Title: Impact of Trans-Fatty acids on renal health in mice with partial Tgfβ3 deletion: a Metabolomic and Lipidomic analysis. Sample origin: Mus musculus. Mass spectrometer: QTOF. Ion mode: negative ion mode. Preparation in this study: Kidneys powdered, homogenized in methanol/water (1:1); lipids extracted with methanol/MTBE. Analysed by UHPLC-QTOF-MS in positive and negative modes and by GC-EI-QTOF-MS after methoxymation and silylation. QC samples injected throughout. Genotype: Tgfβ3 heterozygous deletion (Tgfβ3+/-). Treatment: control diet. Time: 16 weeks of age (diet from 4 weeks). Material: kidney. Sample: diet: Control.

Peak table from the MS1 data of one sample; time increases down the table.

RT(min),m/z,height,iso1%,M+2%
2.33,196.038,8.7e2,-,-
2.35,600.203,1.9e3,41,-
2.35,283.264,1.8e3,-,-
2.35,279.233,1.8e3,-,-
2.35,645.201,1.6e3,35,-
2.35,598.252,1.5e3,-,-
2.35,599.196,1.0e3,-,-
2.35,620.233,8.6e2,-,-
2.37,636.255,1.1e3,-,-
2.37,295.228,9.2e2,-,-
2.37,590.249,8.9e2,-,-
2.38,757.252,1.0e3,-,-
2.40,353.208,2.5e3,31,-
2.40,680.318,2.4e3,41,-
2.40,664.299,1.9e3,42,-
2.40,678.316,9.2e2,-,-
2.40,657.321,9.1e2,-,-
2.42,256.953,1.2e3,-,-
2.42,654.317,9.2e2,-,-
2.43,206.988,3.2e3,-,-
2.43,305.216,2.1e3,-,-
2.43,640.299,1.7e3,-,-
2.43,733.251,8.9e2,66,-
2.45,656.318,2.2e3,-,-
2.45,632.318,2.0e3,28,-
2.45,616.300,1.5e3,41,-
2.45,225.004,9.9e2,-,-
2.45,630.317,9.4e2,-,-
2.52,469.284,3.1e3,27,-
2.53,557.289,1.7e3,34,-
2.55,407.188,2.3e3,-,-
2.55,221.974,8.7e2,-,-
2.57,513.311,1.5e3,43,-
2.57,253.920,1.4e3,-,-
2.57,388.252,1.1e3,-,-
2.57,271.228,9.5e2,-,-
2.58,557.334,1.0e3,-,-
2.58,218.868,8.8e2,-,-
2.60,509.289,3.3e3,34,-
2.62,526.294,2.5e3,31,-
2.62,597.202,1.2e3,-,-
2.63,520.266,2.8e3,32,-
2.63,552.202,1.1e3,-,-
2.65,656.377,1.5e3,32,-
2.67,550.253,8.8e2,-,-
2.68,615.350,1.1e3,-,-
2.68,236.951,9.4e2,-,-
2.70,417.212,2.3e3,27,-
2.70,502.294,1.4e3,-,-
2.73,592.300,3.5e3,35,-
2.73,459.005,2.5e3,-,-
2.73,609.322,1.8e3,-,-
2.73,671.276,9.8e2,-,-
2.73,174.878,8.7e2,-,-
2.73,670.288,8.7e2,-,-
2.75,184.950,1.8e3,-,-
2.75,676.306,1.0e3,-,-
2.75,230.956,9.4e2,-,-
2.75,530.310,8.9e2,-,-
2.77,685.253,2.1e3,49,-
2.77,606.318,1.7e3,46,-
2.77,180.918,1.5e3,-,-
2.77,640.255,1.1e3,-,-
2.78,506.325,1.8e3,-,-
2.78,568.352,9.8e2,-,-
2.80,185.884,1.1e3,-,-
2.80,239.907,9.8e2,-,-
2.82,526.294,3.0e3,31,-
2.82,225.917,1.0e3,-,-
2.85,367.232,9.6e2,-,-
2.87,447.271,1.5e3,-,-
2.90,170.871,8.6e2,-,-
2.93,578.218,1.2e3,-,-
2.93,248.964,1.0e3,-,-
2.95,576.268,1.2e3,-,-
2.95,608.353,1.1e3,-,-
2.97,281.248,2.7e3,26,-
2.97,546.281,2.7e3,29,-
2.98,271.228,2.2e3,-,-
3.00,391.225,3.2e3,-,-
3.00,546.192,3.0e3,39,-
3.00,447.275,1.9e3,31,-
3.00,269.212,8.7e2,-,-
3.02,281.968,1.0e3,-,-
3.02,536.164,9.1e2,-,-
3.03,639.397,1.2e3,43,-
3.05,498.192,2.0e3,27,-
3.07,522.193,2.6e3,35,-
3.07,352.857,1.4e3,-,-
3.07,512.164,1.1e3,-,-
3.10,409.237,8.9e2,-,-
3.10,310.931,8.9e2,-,-
3.12,606.040,2.9e3,-,-
3.15,506.325,3.1e3,36,-
3.15,634.334,1.3e3,41,-
3.17,528.310,2.0e3,39,-
3.18,466.295,1.6e3,-,-
3.20,504.273,1.1e3,-,-
3.22,138.945,9.6e2,-,-
3.22,363.930,8.9e2,-,-
